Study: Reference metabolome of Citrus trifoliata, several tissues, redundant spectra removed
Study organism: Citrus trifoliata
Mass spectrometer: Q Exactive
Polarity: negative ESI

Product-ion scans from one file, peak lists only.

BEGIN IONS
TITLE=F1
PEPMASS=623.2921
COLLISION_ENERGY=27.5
59.013 295
71.013 228
85.028 157
89.023 146
101.023 123
103.039 269
113.023 89
357.192 65
375.202 144
623.292 999
END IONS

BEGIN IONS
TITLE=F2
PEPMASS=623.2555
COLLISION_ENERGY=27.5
57.033 54
59.013 87
71.013 40
195.138 235
241.144 999
242.148 68
265.144 225
287.020 33
355.124 59
623.255 56
END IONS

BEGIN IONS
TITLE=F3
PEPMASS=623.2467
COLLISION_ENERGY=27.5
59.013 107
78.958 608
96.968 104
121.028 103
152.995 669
209.117 126
241.011 241
289.181 113
307.191 102
623.247 999
END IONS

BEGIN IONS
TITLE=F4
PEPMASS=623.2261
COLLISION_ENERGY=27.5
59.013 999
61.987 359
67.018 147
71.012 151
101.060 608
111.008 131
387.255 216
405.264 130
543.259 599
587.250 364
END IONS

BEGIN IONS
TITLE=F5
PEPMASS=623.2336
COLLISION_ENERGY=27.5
59.012 999
71.012 459
73.028 400
83.012 136
85.028 141
89.023 141
101.023 434
113.023 176
401.161 441
519.318 239
END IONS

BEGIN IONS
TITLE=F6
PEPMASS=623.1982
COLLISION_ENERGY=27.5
59.013 223
108.021 706
109.028 321
152.011 814
153.018 393
177.018 400
315.072 999
339.072 744
383.062 663
401.072 253
END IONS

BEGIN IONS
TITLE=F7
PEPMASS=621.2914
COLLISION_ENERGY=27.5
59.012 999
517.280 59
END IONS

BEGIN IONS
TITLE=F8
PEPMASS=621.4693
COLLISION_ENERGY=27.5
61.987 999
END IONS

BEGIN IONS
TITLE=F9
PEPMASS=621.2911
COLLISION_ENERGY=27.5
59.012 880
87.044 146
163.003 151
234.053 127
457.259 999
487.305 119
501.249 887
502.253 135
561.270 640
562.272 135
END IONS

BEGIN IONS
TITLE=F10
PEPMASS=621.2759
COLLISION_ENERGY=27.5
59.012 999
71.013 475
85.028 188
89.023 426
101.023 236
113.023 252
119.034 148
151.003 180
517.264 305
535.275 196
END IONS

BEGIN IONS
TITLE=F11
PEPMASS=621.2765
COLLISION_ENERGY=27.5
59.012 999
71.012 528
85.028 170
89.023 499
101.023 259
113.023 293
119.034 192
179.055 113
517.265 347
535.276 217
END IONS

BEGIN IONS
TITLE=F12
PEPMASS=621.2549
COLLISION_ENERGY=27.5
59.012 999
61.987 69
71.012 99
85.028 49
101.023 87
175.003 103
190.026 270
205.050 224
223.061 80
529.207 87
END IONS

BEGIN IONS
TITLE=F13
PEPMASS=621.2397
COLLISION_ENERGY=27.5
57.033 206
59.012 131
101.023 63
149.096 87
195.138 577
239.129 999
240.132 63
263.129 285
295.103 66
355.124 144
END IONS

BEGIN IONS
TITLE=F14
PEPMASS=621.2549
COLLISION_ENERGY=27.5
59.012 999
61.987 69
71.012 99
85.028 49
101.023 87
175.003 103
190.026 270
205.050 224
223.061 80
529.207 87
END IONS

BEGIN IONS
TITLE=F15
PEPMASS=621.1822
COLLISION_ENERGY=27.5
59.012 122
65.002 148
83.013 89
107.013 262
119.049 472
151.003 999
177.019 72
271.061 502
501.125 221
621.181 696
END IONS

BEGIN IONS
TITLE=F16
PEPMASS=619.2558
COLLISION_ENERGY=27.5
416.164 132
459.183 999
460.186 173
473.198 139
518.196 468
519.199 98
532.210 84
533.219 969
534.222 184
619.256 695
END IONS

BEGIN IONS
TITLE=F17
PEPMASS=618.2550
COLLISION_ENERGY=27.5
61.987 999
101.060 46
END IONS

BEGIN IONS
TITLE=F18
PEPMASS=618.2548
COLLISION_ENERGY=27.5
59.012 216
60.016 38
61.017 28
61.987 999
END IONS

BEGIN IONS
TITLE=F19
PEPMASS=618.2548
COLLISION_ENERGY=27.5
59.012 44
61.987 999
69.211 32
END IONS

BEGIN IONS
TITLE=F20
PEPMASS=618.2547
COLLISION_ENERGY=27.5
59.012 381
60.016 52
61.017 46
61.987 999
END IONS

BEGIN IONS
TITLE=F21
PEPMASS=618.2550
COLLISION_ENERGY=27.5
59.012 27
61.987 999
END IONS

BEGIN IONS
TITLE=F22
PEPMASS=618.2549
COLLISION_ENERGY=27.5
59.013 414
60.016 52
61.017 55
61.987 999
END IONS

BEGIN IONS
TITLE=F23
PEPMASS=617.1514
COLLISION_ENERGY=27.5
65.002 111
73.028 88
97.028 235
111.008 227
119.049 999
143.034 204
163.039 645
169.013 812
223.076 101
429.119 221
END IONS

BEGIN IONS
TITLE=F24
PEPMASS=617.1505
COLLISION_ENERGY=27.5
97.028 30
111.008 67
119.049 963
120.052 33
143.034 40
163.039 999
164.043 42
169.013 121
187.023 20
429.119 60
END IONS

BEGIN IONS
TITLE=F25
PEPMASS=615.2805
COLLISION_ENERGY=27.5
59.012 999
101.060 37
END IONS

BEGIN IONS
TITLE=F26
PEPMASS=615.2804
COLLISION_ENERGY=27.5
59.012 999
101.059 31
END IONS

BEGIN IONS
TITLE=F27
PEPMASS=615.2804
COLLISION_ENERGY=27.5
59.012 999
END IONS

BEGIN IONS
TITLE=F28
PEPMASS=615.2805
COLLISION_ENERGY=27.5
59.012 999
101.060 26
END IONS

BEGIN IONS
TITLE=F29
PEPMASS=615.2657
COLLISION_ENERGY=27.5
59.013 184
71.013 123
73.028 97
85.028 145
103.039 261
163.075 100
204.012 107
265.111 137
307.119 184
615.266 999
END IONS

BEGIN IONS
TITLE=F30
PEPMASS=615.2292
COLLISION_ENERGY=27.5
59.012 83
71.012 50
151.075 224
205.086 139
221.118 436
247.097 79
265.109 104
367.176 999
368.179 107
571.242 52
END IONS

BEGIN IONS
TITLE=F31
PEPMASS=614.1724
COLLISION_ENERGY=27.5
59.012 270
71.013 187
215.058 133
230.081 166
254.082 155
258.077 231
274.072 431
316.082 999
358.093 176
376.103 355
END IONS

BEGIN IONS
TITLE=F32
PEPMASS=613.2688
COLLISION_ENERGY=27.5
59.012 199
61.987 56
79.956 68
95.951 131
96.959 523
289.144 97
315.126 98
493.228 56
553.247 336
613.268 999
END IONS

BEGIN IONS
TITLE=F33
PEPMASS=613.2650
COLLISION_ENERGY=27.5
59.013 999
61.987 30
99.044 40
101.060 74
159.018 45
427.214 20
471.201 36
END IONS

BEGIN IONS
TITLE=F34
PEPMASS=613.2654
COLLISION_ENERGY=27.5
59.012 999
61.987 87
69.227 26
END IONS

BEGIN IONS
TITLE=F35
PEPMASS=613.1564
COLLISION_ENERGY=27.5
65.002 131
107.013 178
125.023 189
151.003 429
161.024 140
201.055 88
245.045 999
259.061 121
269.045 134
613.155 336
END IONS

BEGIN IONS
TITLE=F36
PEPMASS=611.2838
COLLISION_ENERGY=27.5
78.958 555
96.968 99
152.995 652
195.138 180
223.001 71
241.012 216
277.217 160
295.228 520
315.049 84
611.283 999
END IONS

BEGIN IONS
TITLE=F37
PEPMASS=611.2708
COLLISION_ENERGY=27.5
59.012 118
71.013 66
149.023 129
164.047 129
175.003 223
190.026 613
205.050 561
223.061 199
265.071 107
611.270 999
END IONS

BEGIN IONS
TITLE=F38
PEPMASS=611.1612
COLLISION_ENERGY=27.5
125.023 641
139.003 246
151.003 632
151.039 518
177.018 925
241.051 250
284.032 255
285.040 619
593.150 577
611.161 999
END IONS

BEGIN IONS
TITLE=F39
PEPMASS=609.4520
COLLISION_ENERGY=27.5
69.931 42
277.217 999
278.222 91
END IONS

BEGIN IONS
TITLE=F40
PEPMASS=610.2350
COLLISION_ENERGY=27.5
59.013 34
61.987 999
71.013 21
85.028 31
385.186 84
547.240 27
END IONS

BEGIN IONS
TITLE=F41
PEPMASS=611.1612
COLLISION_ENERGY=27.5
125.023 641
139.003 246
151.003 632
151.039 518
177.018 925
241.051 250
284.032 255
285.040 619
593.150 577
611.161 999
END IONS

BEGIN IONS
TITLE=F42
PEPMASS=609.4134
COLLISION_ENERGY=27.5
61.987 110
95.049 355
195.138 97
223.134 129
246.123 120
278.113 649
293.212 999
294.215 80
315.194 260
609.418 102
END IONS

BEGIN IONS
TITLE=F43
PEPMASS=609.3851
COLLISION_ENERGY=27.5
59.012 984
61.987 999
71.012 143
85.028 69
101.023 69
113.023 81
241.145 59
489.343 353
490.344 50
507.353 110
END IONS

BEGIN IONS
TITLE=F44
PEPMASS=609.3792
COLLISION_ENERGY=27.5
59.012 50
73.028 52
121.028 868
122.032 27
477.300 54
491.316 40
503.317 66
551.337 999
552.341 177
609.380 104
END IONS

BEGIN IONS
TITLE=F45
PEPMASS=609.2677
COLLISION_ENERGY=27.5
59.012 105
61.987 113
78.958 604
96.968 106
113.096 172
152.995 787
241.011 222
293.212 541
315.048 129
609.267 999
END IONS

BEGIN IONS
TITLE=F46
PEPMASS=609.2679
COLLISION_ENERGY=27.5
59.012 114
61.987 92
78.958 610
96.968 134
152.995 740
195.138 81
241.011 239
293.212 403
315.049 108
609.266 999
END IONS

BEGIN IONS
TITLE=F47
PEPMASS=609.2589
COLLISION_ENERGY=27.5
59.012 135
61.987 125
71.013 108
79.956 88
80.964 631
94.980 155
152.985 70
164.985 118
225.007 182
609.258 999
END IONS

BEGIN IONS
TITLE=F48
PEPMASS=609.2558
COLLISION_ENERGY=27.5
59.012 343
149.024 173
164.047 189
175.003 282
190.026 764
205.050 752
223.061 323
265.071 213
285.076 999
609.255 758
END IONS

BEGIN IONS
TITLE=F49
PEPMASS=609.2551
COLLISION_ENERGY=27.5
149.023 225
153.091 81
164.047 233
175.003 363
190.026 959
205.050 999
223.061 367
241.144 97
367.103 81
609.255 783
END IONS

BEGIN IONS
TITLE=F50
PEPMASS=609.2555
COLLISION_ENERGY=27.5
59.012 255
71.012 120
149.023 191
164.047 207
175.003 303
190.026 829
205.050 818
223.061 328
505.338 274
609.255 999
END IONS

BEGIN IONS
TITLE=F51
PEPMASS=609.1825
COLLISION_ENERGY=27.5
59.012 161
65.002 130
107.013 237
134.036 277
149.060 220
151.003 999
190.026 195
205.050 162
301.071 896
609.180 833
END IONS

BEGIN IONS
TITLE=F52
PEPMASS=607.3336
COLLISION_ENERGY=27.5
59.012 999
71.012 329
85.028 150
89.023 113
101.023 105
113.023 184
359.280 68
503.323 693
504.324 120
521.333 289
END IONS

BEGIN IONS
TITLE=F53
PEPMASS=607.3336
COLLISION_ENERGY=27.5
59.013 999
71.012 322
85.028 180
101.023 192
113.023 154
268.038 546
283.061 940
503.322 706
504.325 120
521.333 227
END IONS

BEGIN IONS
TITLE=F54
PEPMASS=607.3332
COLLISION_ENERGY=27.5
59.012 987
71.012 366
113.023 174
190.026 218
205.050 260
223.061 147
265.072 207
503.322 999
504.326 145
521.333 377
END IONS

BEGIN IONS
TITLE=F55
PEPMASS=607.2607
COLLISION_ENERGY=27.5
59.012 963
71.013 748
85.028 129
89.023 999
101.023 355
113.023 287
119.034 377
143.034 107
161.044 122
179.055 589
END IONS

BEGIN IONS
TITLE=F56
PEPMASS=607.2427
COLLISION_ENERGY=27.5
61.987 57
71.012 78
79.956 128
80.964 630
94.980 137
148.990 53
152.985 60
164.985 108
225.007 165
607.243 999
END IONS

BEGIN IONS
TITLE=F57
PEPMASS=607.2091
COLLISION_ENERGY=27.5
59.012 143
71.012 69
85.028 92
89.023 87
101.023 55
103.039 150
113.023 32
119.034 39
265.093 999
266.096 51
END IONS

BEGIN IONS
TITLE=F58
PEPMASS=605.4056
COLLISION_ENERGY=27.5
73.028 119
83.049 555
87.044 186
101.060 299
457.332 98
501.358 398
531.369 999
532.372 166
557.384 129
605.405 181
END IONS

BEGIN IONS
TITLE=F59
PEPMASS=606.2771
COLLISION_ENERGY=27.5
59.012 27
61.987 999
END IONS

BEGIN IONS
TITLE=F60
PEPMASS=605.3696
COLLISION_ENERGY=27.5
59.012 999
61.987 23
END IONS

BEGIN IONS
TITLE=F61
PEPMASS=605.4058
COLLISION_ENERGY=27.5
73.028 117
83.049 557
87.044 173
101.060 308
457.332 96
501.358 361
531.369 999
532.372 157
557.385 103
605.406 129
END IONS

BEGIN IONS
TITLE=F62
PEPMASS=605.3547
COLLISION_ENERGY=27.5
57.033 131
59.013 304
71.013 140
85.028 204
103.039 317
143.107 114
265.093 208
357.264 191
381.265 93
605.355 999
END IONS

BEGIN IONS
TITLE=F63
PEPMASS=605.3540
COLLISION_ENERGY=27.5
57.033 134
59.012 999
61.987 564
71.012 141
85.028 108
101.060 252
195.175 83
341.269 838
342.273 84
561.271 181
END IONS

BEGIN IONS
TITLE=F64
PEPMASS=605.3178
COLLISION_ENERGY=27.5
59.012 999
71.013 355
73.028 104
85.028 158
89.023 123
101.023 211
113.023 176
152.010 121
501.307 501
519.315 142
END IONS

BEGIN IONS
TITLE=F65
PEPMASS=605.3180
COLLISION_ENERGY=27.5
59.012 429
61.987 89
117.033 176
231.066 58
268.038 85
295.025 73
309.208 63
351.087 165
383.113 999
384.117 120
END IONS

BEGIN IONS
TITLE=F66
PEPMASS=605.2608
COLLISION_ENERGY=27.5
59.012 299
69.033 46
71.013 68
87.044 59
97.028 62
397.238 113
441.228 133
545.238 999
546.242 129
605.262 57
END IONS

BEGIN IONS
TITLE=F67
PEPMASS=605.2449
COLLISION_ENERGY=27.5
57.033 185
59.012 152
71.013 83
137.096 59
149.096 100
195.138 544
239.128 999
240.132 64
263.129 279
339.129 108
END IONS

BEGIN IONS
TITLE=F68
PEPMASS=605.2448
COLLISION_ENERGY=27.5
57.033 204
59.012 149
71.012 76
137.096 59
149.096 80
195.138 400
239.128 999
263.129 257
297.119 57
339.130 112
END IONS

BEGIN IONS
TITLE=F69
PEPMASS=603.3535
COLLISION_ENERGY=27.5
59.012 999
END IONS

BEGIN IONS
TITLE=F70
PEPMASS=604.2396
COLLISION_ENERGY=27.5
59.012 640
60.016 79
61.017 80
61.987 999
87.044 22
545.343 22
546.350 34
END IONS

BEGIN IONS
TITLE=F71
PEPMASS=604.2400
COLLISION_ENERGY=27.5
59.013 400
60.016 54
61.017 55
61.987 999
101.060 24
545.351 24
546.353 31
END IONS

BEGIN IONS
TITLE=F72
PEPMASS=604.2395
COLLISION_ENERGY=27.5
59.012 34
61.987 999
END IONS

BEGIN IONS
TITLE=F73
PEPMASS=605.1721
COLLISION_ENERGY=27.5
108.020 755
109.029 318
152.011 907
153.018 369
177.018 328
315.072 999
339.072 471
383.062 387
401.072 183
605.168 76
END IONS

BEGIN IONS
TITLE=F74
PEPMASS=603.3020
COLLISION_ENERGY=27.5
59.012 648
71.012 170
101.060 667
209.117 404
253.093 228
307.191 664
443.207 165
515.265 999
516.268 198
527.265 163
END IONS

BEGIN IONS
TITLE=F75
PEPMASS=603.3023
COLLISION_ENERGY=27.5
59.012 999
71.012 550
73.028 132
85.028 207
89.023 329
101.023 315
113.023 370
119.034 152
543.281 333
561.291 271
END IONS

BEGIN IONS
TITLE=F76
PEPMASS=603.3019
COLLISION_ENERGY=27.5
59.012 719
71.013 147
88.987 168
89.023 117
101.023 120
209.117 241
245.190 177
253.093 433
289.181 999
307.191 950
END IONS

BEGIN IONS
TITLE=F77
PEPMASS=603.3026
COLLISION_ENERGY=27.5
59.012 33
60.992 25
87.008 54
87.044 20
88.003 102
88.987 177
89.023 999
277.218 20
END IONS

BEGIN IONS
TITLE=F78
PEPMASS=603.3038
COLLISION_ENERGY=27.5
59.012 999
71.012 512
85.028 224
89.023 244
101.023 303
108.020 172
113.023 311
152.010 190
543.281 508
561.291 448
END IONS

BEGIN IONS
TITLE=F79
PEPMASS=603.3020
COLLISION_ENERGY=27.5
59.012 999
71.012 195
101.060 395
209.118 203
245.190 144
253.092 323
289.181 774
307.191 738
441.150 132
515.266 466
END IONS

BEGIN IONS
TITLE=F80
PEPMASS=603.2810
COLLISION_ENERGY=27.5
59.012 999
71.012 47
72.992 36
73.028 40
85.028 39
101.060 197
151.112 44
499.272 156
517.281 89
559.300 59
END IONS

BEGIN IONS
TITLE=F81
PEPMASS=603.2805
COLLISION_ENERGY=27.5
59.012 257
97.028 132
101.060 905
109.065 126
443.208 115
515.265 999
516.269 157
527.265 128
571.254 136
603.282 274
END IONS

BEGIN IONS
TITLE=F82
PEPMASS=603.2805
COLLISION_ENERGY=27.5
59.012 257
97.028 132
101.060 905
109.065 126
443.208 115
515.265 999
516.269 157
527.265 128
571.254 136
603.282 274
END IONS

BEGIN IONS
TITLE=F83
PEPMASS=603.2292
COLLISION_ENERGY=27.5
59.013 999
71.012 477
85.028 292
93.033 354
111.008 555
113.995 334
116.927 402
241.144 561
441.212 269
499.218 748
END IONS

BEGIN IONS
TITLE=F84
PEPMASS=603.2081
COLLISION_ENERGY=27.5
59.013 98
71.012 70
108.021 466
109.028 216
152.011 609
153.018 152
161.096 60
205.087 57
315.072 132
603.208 999
END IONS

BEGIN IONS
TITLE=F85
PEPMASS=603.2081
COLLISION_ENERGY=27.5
59.012 155
121.028 229
149.023 954
164.047 683
175.003 117
190.026 333
205.050 386
223.061 999
397.150 124
559.218 414
END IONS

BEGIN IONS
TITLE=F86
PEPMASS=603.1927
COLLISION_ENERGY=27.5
59.012 270
71.012 144
85.028 170
89.023 141
101.023 118
103.039 259
265.093 999
333.083 236
483.187 131
603.191 142
END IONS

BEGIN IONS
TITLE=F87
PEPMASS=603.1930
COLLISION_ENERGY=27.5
59.012 479
71.012 152
85.028 166
89.023 127
101.023 116
103.039 259
239.129 84
265.093 999
333.083 242
603.190 109
END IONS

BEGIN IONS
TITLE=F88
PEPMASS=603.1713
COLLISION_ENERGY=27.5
59.012 999
71.012 387
73.028 182
101.023 229
108.020 242
113.023 187
152.010 322
337.108 160
543.279 321
561.291 282
END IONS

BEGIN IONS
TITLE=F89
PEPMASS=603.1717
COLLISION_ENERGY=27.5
59.013 999
71.012 455
85.028 273
108.021 459
109.028 264
113.023 256
152.011 525
355.119 368
543.281 320
561.292 270
END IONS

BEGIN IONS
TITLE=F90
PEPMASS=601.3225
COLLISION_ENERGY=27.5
59.012 24
87.007 999
88.003 163
277.217 77
END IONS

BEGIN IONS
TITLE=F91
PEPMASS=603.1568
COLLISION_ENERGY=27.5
138.031 110
178.063 88
191.035 88
203.034 223
218.058 189
221.045 179
233.081 168
236.069 364
251.092 999
295.082 221
END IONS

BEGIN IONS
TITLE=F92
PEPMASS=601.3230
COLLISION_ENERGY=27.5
59.012 999
71.013 45
73.028 20
85.028 21
101.023 36
101.060 21
511.292 22
END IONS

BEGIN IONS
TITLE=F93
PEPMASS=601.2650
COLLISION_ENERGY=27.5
59.012 999
END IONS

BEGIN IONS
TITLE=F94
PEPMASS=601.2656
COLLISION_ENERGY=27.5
59.012 999
87.044 41
END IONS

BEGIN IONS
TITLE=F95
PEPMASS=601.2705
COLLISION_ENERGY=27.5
125.096 219
134.036 142
144.044 118
166.026 99
171.044 129
173.060 151
187.097 189
198.092 147
203.071 999
264.067 339
END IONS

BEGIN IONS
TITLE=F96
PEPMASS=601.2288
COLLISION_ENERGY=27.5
59.013 224
93.033 243
95.013 147
108.020 202
121.028 190
136.016 999
171.102 146
177.091 310
221.081 937
601.228 206
END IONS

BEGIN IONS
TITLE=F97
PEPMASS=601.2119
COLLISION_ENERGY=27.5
59.012 999
71.013 256
85.028 287
103.039 447
123.044 262
205.123 167
265.093 655
453.213 884
497.203 202
557.224 337
END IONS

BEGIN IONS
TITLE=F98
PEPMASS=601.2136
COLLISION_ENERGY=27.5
59.012 999
71.013 214
85.028 228
89.023 141
101.023 113
103.039 370
265.092 553
453.213 845
497.202 164
557.224 333
END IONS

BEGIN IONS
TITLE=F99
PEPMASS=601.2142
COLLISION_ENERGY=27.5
59.013 180
71.013 127
101.023 110
138.068 281
153.091 673
193.123 97
211.133 266
255.124 999
279.124 249
301.092 98
END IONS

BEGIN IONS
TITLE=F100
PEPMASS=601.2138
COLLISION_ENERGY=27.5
59.013 999
71.013 266
85.028 269
88.987 249
101.023 173
103.039 393
265.093 565
353.233 198
453.212 739
557.222 237
END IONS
